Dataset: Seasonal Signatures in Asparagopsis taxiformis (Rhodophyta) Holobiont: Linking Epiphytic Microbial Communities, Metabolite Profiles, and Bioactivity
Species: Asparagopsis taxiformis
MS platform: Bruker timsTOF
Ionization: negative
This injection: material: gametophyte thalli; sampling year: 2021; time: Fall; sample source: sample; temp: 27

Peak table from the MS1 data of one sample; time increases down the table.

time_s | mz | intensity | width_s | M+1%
552 | 434.2462 | 2.6e4 | 7 | 25
552 | 126.9220 | 2.4e4 | 32 | -
552 | 432.2479 | 2.3e4 | 7 | 31
552 | 124.9243 | 2.3e4 | 32 | -
552 | 470.2224 | 1.7e4 | 7 | 26
552 | 494.2671 | 1.6e4 | 7 | 33
552 | 492.2692 | 1.5e4 | 7 | -
552 | 478.2537 | 1.5e4 | 7 | -
552 | 480.2516 | 1.4e4 | 7 | -
552 | 468.2251 | 1.3e4 | 6 | 25
552 | 468.2886 | 9.4e3 | 60 | -
554 | 649.4314 | 9.4e3 | 6 | -
556 | 695.3119 | 2.4e4 | 6 | 33
556 | 293.2597 | 1.8e4 | 6 | -
558 | 467.2864 | 2.9e4 | 60 | -
558 | 479.0984 | 9.5e3 | 8 | -
560 | 407.2652 | 9.4e4 | 62 | 30
560 | 415.3062 | 2.7e4 | 8 | 29
560 | 577.4136 | 1.9e4 | 13 | 36
560 | 574.4507 | 1.7e4 | 8 | 35
562 | 307.2643 | 1.4e5 | 7 | 21
564 | 172.9105 | 2.4e4 | 9 | -
566 | 269.2485 | 1.4e6 | 7 | 18
566 | 138.9400 | 3.8e4 | 21 | -
566 | 599.5435 | 2.4e4 | 9 | 43
566 | 409.2645 | 9.7e3 | 65 | -
567 | 140.9378 | 3.6e4 | 19 | -
567 | 561.4196 | 9.8e3 | 8 | -
569 | 453.2707 | 2.0e4 | 43 | 31
569 | 369.3370 | 1.9e4 | 8 | 24
571 | 591.4295 | 4.5e4 | 9 | 39
571 | 479.3735 | 3.9e4 | 8 | 34
571 | 547.4036 | 2.2e4 | 9 | 36
571 | 658.2770 | 1.9e4 | 13 | 29
571 | 672.2929 | 1.5e4 | 13 | 29
573 | 242.1766 | 1.7e4 | 11 | -
573 | 715.4574 | 1.5e4 | 13 | 59
573 | 587.2143 | 1.4e4 | 17 | 31
573 | 760.8336 | 1.1e4 | 9 | -
573 | 762.8316 | 1.0e4 | 9 | -
575 | 765.4823 | 7.4e4 | 6 | 44
577 | 219.1392 | 4.1e4 | 11 | 18
577 | 395.3167 | 2.3e4 | 9 | 25
577 | 281.1400 | 9.9e3 | 11 | -
579 | 575.4352 | 2.8e4 | 8 | 33
579 | 157.1234 | 9.8e3 | 13 | -
579 | 623.1905 | 8.9e3 | 19 | 30
579 | 573.4198 | 8.0e3 | 13 | -
581 | 295.2646 | 2.4e5 | 13 | 21
581 | 567.3907 | 1.3e4 | 9 | 38
582 | 561.4199 | 3.9e4 | 9 | 37
584 | 339.3273 | 2.1e4 | 13 | 28
584 | 369.3011 | 2.1e4 | 9 | 24
584 | 523.3994 | 1.0e4 | 8 | 34
584 | 605.4454 | 8.2e3 | 9 | 47
590 | 686.3085 | 1.8e5 | 15 | 32
590 | 700.3242 | 1.1e5 | 15 | 30
590 | 575.4351 | 1.1e5 | 9 | 37
590 | 312.2911 | 2.3e4 | 22 | -
590 | 672.2932 | 2.3e4 | 11 | 30
590 | 516.2882 | 1.8e4 | 15 | 28
590 | 640.3032 | 1.5e4 | 15 | 29
592 | 658.2777 | 3.2e4 | 11 | 30
592 | 473.2822 | 1.0e4 | 7 | -
592 | 667.4217 | 9.1e3 | 7 | -
594 | 283.2646 | 1.3e7 | 9 | 19
594 | 613.5599 | 2.1e5 | 9 | 43
594 | 567.5359 | 3.7e4 | 6 | -
594 | 757.6563 | 3.5e4 | 9 | 56
594 | 417.3223 | 2.4e4 | 11 | 29
594 | 283.7692 | 2.2e4 | 6 | -
594 | 283.5133 | 2.0e4 | 6 | -
594 | 283.4998 | 1.9e4 | 7 | -
594 | 924.5738 | 1.8e4 | 7 | 44
594 | 589.4686 | 1.4e4 | 7 | 44
594 | 283.6401 | 1.4e4 | 6 | -
594 | 321.2917 | 1.3e4 | 7 | -
594 | 283.6195 | 1.2e4 | 6 | -
594 | 283.5990 | 1.2e4 | 7 | -
594 | 283.6552 | 1.1e4 | 9 | -
594 | 283.6922 | 1.1e4 | 7 | -
594 | 383.1895 | 1.0e4 | 7 | -
594 | 283.7285 | 9.8e3 | 7 | -
594 | 676.2781 | 8.7e3 | 15 | 28
594 | 589.5182 | 8.6e3 | 7 | -
597 | 383.3533 | 1.2e5 | 9 | 29
597 | 793.5141 | 1.6e4 | 6 | -
599 | 383.3168 | 9.3e3 | 11 | 27
601 | 309.2802 | 2.5e5 | 9 | 22
601 | 423.4208 | 8.8e3 | 58 | -
605 | 589.4508 | 1.5e4 | 8 | 35
605 | 607.4202 | 8.2e3 | 8 | -
609 | 507.4052 | 4.5e4 | 8 | 36
609 | 551.3318 | 3.3e4 | 8 | 30
609 | 529.2852 | 2.8e4 | 9 | 32
609 | 537.3158 | 2.5e4 | 9 | 33
609 | 527.2871 | 2.2e4 | 9 | 28
609 | 491.3105 | 1.8e4 | 9 | 29
609 | 367.3582 | 1.7e4 | 19 | 28
609 | 493.3899 | 1.1e4 | 6 | -
612 | 451.2931 | 1.2e4 | 116 | 32
612 | 607.2625 | 1.0e4 | 11 | 30
614 | 397.3324 | 1.1e4 | 9 | 31
614 | 335.2960 | 1.1e4 | 8 | -
616 | 311.2959 | 2.2e5 | 9 | -
618 | 389.3092 | 2.3e5 | 73 | 27
620 | 697.4069 | 1.4e4 | 8 | 48
622 | 375.2936 | 9.4e4 | 75 | 26
622 | 569.2204 | 9.1e3 | 26 | 30
624 | 124.9245 | 5.9e4 | 13 | -
624 | 559.1830 | 5.9e4 | 9 | 25
624 | 513.1775 | 5.7e4 | 9 | 24
624 | 549.1539 | 5.5e4 | 9 | 23
624 | 700.3243 | 5.4e4 | 15 | 35
624 | 126.9222 | 5.4e4 | 13 | -
624 | 573.1995 | 3.8e4 | 9 | 28
624 | 557.1851 | 3.1e4 | 9 | 28
624 | 511.1792 | 2.8e4 | 9 | 23
624 | 547.1562 | 2.5e4 | 9 | 24
624 | 657.4766 | 2.2e4 | 9 | 41
624 | 138.9401 | 1.9e4 | 11 | -
624 | 140.9380 | 1.6e4 | 32 | -
624 | 607.1951 | 1.3e4 | 28 | 29
624 | 655.4219 | 1.3e4 | 11 | 48
626 | 297.2803 | 2.4e5 | 9 | 21
626 | 621.4375 | 2.7e4 | 8 | 41
626 | 607.4217 | 1.7e4 | 8 | 41
626 | 683.4946 | 1.1e4 | 8 | 44
626 | 531.3053 | 1.1e4 | 11 | 29
626 | 627.5752 | 8.3e3 | 13 | 44
628 | 496.4008 | 1.3e4 | 8 | 29
628 | 510.4167 | 1.1e4 | 6 | 35
629 | 519.3907 | 3.0e5 | 114 | 38
631 | 645.4769 | 3.4e4 | 8 | 45
631 | 450.2963 | 2.1e4 | 113 | -
633 | 329.2884 | 1.1e5 | 43 | 25
633 | 671.4925 | 2.9e4 | 11 | 41
633 | 668.3175 | 1.1e4 | 11 | 36
633 | 323.2957 | 1.1e4 | 26 | 25
637 | 571.2180 | 1.3e4 | 13 | 29
639 | 522.3923 | 1.0e4 | 110 | -
639 | 831.6746 | 8.1e3 | 86 | -
641 | 688.5811 | 6.3e4 | 83 | 46
641 | 112.9857 | 2.3e4 | 53 | -
641 | 659.4923 | 2.2e4 | 13 | 41
641 | 326.2700 | 1.2e4 | 11 | 29
643 | 695.4276 | 1.4e4 | 9 | 41
644 | 397.3327 | 1.0e4 | 9 | -
646 | 702.5964 | 6.0e4 | 58 | -
646 | 563.1692 | 1.1e4 | 9 | 27
646 | 162.9823 | 8.3e3 | 8 | -
646 | 729.6256 | 8.2e3 | 58 | -
648 | 713.4380 | 6.6e4 | 9 | 46
648 | 785.6694 | 2.8e4 | 70 | -
648 | 593.3736 | 2.7e4 | 55 | -
648 | 619.4832 | 1.9e4 | 89 | -
650 | 533.4064 | 2.1e5 | 60 | 40
650 | 336.3275 | 1.3e5 | 8 | 24
650 | 305.1977 | 6.1e4 | 77 | 23
650 | 449.2944 | 5.4e4 | 117 | -
650 | 396.3484 | 2.4e4 | 8 | 26
650 | 551.3626 | 2.0e4 | 60 | 43
652 | 718.3146 | 1.5e6 | 15 | 30
652 | 704.2990 | 7.4e5 | 15 | 31
652 | 635.4529 | 3.5e5 | 8 | 41
652 | 312.2911 | 3.5e5 | 15 | 20
652 | 621.4372 | 2.7e5 | 8 | 41
652 | 694.2703 | 1.7e5 | 13 | 27
652 | 611.4083 | 9.3e4 | 8 | 41
652 | 423.0274 | 6.3e4 | 15 | 12
652 | 239.0779 | 3.7e4 | 79 | -
652 | 641.5731 | 3.1e4 | 51 | 54
652 | 575.4318 | 2.3e4 | 8 | 41
652 | 598.2747 | 2.0e4 | 15 | 32
652 | 365.1642 | 1.6e4 | 77 | 35
652 | 658.2912 | 1.1e4 | 17 | 37
654 | 473.3851 | 3.0e5 | 69 | 36
654 | 617.4822 | 9.2e4 | 84 | 52
654 | 677.5494 | 6.6e4 | 28 | 50
654 | 533.3520 | 5.6e4 | 51 | 40
654 | 654.3023 | 2.8e4 | 9 | 29
654 | 484.3058 | 1.8e4 | 9 | 26
654 | 409.0119 | 1.5e4 | 17 | 10
654 | 685.5079 | 1.2e4 | 9 | 48
654 | 453.2710 | 1.1e4 | 78 | -
656 | 509.3618 | 1.5e5 | 44 | 36
656 | 462.3588 | 1.2e5 | 8 | 29
656 | 701.5938 | 1.1e5 | 58 | -
656 | 587.3394 | 2.8e4 | 51 | 44
656 | 703.5954 | 2.5e4 | 60 | 40
656 | 653.4586 | 1.9e4 | 39 | 53
656 | 594.3764 | 1.2e4 | 53 | 47
656 | 677.4489 | 8.6e3 | 47 | 57
656 | 731.4510 | 8.4e3 | 11 | 50
656 | 787.6722 | 8.4e3 | 70 | 38
656 | 611.3292 | 8.4e3 | 53 | 52
658 | 579.3574 | 2.4e4 | 89 | 44
658 | 411.3844 | 1.1e4 | 11 | 34
660 | 380.7143 | 1.2e4 | 49 | -
660 | 662.3272 | 1.1e4 | 9 | 41
660 | 668.3179 | 8.7e3 | 9 | 31
661 | 915.5983 | 2.6e5 | 7 | 62
661 | 961.6036 | 4.6e4 | 7 | 61
661 | 951.5746 | 4.0e4 | 7 | 58
661 | 913.5826 | 1.2e4 | 7 | -
661 | 648.3113 | 1.1e4 | 11 | 35
663 | 311.2958 | 6.8e5 | 7 | -
663 | 117.9287 | 3.0e4 | 44 | -
663 | 786.6719 | 1.9e4 | 68 | -
663 | 673.5078 | 1.6e4 | 9 | 37
663 | 100.9337 | 1.2e4 | 76 | -
665 | 116.9285 | 2.5e5 | 44 | -
665 | 114.9342 | 1.3e4 | 47 | -
665 | 715.6093 | 1.2e4 | 74 | -
665 | 574.2692 | 1.0e4 | 15 | -
665 | 118.9269 | 9.2e3 | 44 | -
665 | 572.2708 | 8.2e3 | 15 | -
667 | 337.3115 | 1.9e5 | 9 | 24
667 | 716.5970 | 3.9e4 | 35 | -
667 | 740.6405 | 2.8e4 | 27 | 47
667 | 573.2578 | 9.9e3 | 12 | -
667 | 609.4525 | 8.3e3 | 7 | 38
669 | 687.5782 | 1.1e5 | 83 | -
669 | 680.6197 | 5.9e4 | 29 | 48
669 | 623.4527 | 2.5e4 | 11 | 44
669 | 718.5954 | 1.5e4 | 37 | 43
669 | 690.5800 | 1.3e4 | 72 | 38
669 | 919.4435 | 1.2e4 | 10 | 46
669 | 161.1005 | 8.1e3 | 53 | -
671 | 726.6251 | 3.6e4 | 27 | 47
671 | 529.4626 | 3.6e4 | 29 | 39
671 | 434.3087 | 1.6e4 | 7 | -
671 | 353.3428 | 1.2e4 | 11 | 30
672 | 717.6006 | 1.9e4 | 35 | -
672 | 364.3223 | 1.2e4 | 6 | -
674 | 577.1849 | 9.0e3 | 16 | 29
677 | 460.3432 | 6.3e4 | 7 | 31
678 | 282.2805 | 2.9e4 | 9 | 22
679 | 686.3084 | 1.9e5 | 9 | 31
679 | 700.3241 | 9.4e4 | 10 | 35
679 | 676.2784 | 1.0e4 | 11 | 33
679 | 516.2880 | 9.0e3 | 10 | 36
691 | 695.4266 | 1.1e4 | 9 | 43
699 | 238.9122 | 1.6e4 | 19 | -
699 | 118.9248 | 1.2e4 | 14 | -
700 | 122.9695 | 1.8e4 | 11 | -
700 | 318.8850 | 8.1e3 | 11 | -
702 | 136.8918 | 1.6e4 | 26 | -
702 | 200.8931 | 1.0e4 | 12 | -
703 | 134.8947 | 4.3e4 | 30 | -
703 | 236.9162 | 2.4e4 | 21 | -
703 | 276.8750 | 2.1e4 | 16 | -
724 | 194.9060 | 3.5e4 | 57 | -
731 | 400.8683 | 3.3e4 | 33 | -
731 | 206.9501 | 1.4e4 | 52 | -
731 | 100.9858 | 1.1e4 | 50 | -
732 | 294.9042 | 2.0e4 | 45 | -
732 | 612.7976 | 8.4e3 | 28 | -
733 | 228.9320 | 2.2e4 | 51 | -
734 | 144.9756 | 1.3e4 | 53 | -
734 | 506.8325 | 9.9e3 | 32 | -
734 | 367.8830 | 8.2e3 | 22 | -
735 | 440.8607 | 1.4e4 | 32 | -
735 | 312.9145 | 1.2e4 | 43 | -
736 | 334.8966 | 3.0e4 | 41 | -
736 | 188.9395 | 3.0e4 | 55 | -
823 | 239.0778 | 3.4e4 | 10 | 17
823 | 261.0597 | 8.4e3 | 11 | -
825 | 293.1761 | 5.8e4 | 6 | 19
825 | 236.1055 | 1.6e4 | 6 | 18
825 | 221.1546 | 1.1e4 | 6 | -
837 | 235.1217 | 1.2e4 | 6 | -
837 | 221.1547 | 9.2e3 | 6 | -
854 | 325.3116 | 1.7e4 | 26 | 23
861 | 365.1642 | 9.7e3 | 30 | -
865 | 473.3854 | 1.2e4 | 31 | -
867 | 305.1978 | 2.4e4 | 36 | 25
867 | 329.2885 | 1.8e4 | 38 | -
869 | 389.3095 | 1.4e4 | 33 | -
870 | 443.2421 | 1.1e4 | 28 | 32
871 | 407.2656 | 2.6e4 | 38 | 32
878 | 205.1599 | 4.5e4 | 7 | 15
885 | 227.2020 | 2.0e4 | 6 | 17
